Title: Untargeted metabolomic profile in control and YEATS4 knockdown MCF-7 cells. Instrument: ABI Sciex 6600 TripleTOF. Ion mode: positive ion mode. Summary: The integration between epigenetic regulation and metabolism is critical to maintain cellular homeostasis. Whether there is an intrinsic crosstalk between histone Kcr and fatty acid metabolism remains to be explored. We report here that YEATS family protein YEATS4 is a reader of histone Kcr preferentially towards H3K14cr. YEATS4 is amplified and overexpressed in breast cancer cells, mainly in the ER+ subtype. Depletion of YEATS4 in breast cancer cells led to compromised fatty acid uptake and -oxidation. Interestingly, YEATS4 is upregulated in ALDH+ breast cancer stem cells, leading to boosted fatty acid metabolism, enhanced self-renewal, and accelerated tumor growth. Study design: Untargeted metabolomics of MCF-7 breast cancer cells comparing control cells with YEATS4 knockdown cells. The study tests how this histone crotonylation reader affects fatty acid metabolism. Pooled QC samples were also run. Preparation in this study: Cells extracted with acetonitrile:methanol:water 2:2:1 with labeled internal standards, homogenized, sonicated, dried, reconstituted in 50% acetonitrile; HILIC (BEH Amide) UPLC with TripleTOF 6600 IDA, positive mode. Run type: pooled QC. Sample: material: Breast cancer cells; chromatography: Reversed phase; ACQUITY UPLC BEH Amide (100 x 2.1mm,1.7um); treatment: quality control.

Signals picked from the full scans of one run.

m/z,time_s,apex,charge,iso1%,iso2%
784.542,39,3.6e3,-,-,-
781.567,39,3.5e3,1,35,-
756.559,39,2.6e3,-,-,-
828.564,39,2.5e3,-,-,-
127.115,39,2.4e3,-,-,-
265.262,39,1.7e3,-,-,-
769.532,39,1.2e4,-,-,-
219.120,39,1.0e4,-,-,-
773.563,39,9.3e3,1,51,-
729.538,39,8.4e3,1,43,26
739.557,39,7.8e3,1,48,-
299.270,39,7.6e3,-,-,-
737.544,39,6.1e3,-,-,-
762.556,39,5.2e3,-,-,-
767.516,39,5.2e3,-,-,-
745.532,39,4.4e3,-,-,-
309.252,39,4.2e3,-,-,-
772.551,39,3.5e3,-,-,-
184.066,39,3.0e3,-,-,-
297.253,39,2.0e3,-,-,-
882.612,39,1.9e3,1,83,-
754.533,39,1.8e3,-,-,-
283.237,40,8.8e3,-,-,-
711.526,40,8.5e3,1,65,24
634.482,40,6.6e3,-,-,-
173.076,40,4.5e3,-,-,-
741.498,40,3.5e3,-,-,-
371.330,40,2.9e3,-,-,-
709.508,40,2.2e3,1,68,-
83.012,40,2.2e3,-,-,-
327.019,40,2.0e3,-,-,-
701.504,40,2.0e3,-,-,-
102.935,40,1.5e3,-,-,-
243.192,41,1.3e4,-,-,-
485.377,41,1.2e4,1,35,-
354.292,41,6.9e3,-,-,-
107.051,41,5.1e3,-,-,-
377.276,41,2.5e3,-,-,-
172.139,41,1.4e4,-,-,-
175.091,41,1.1e4,1,15,-
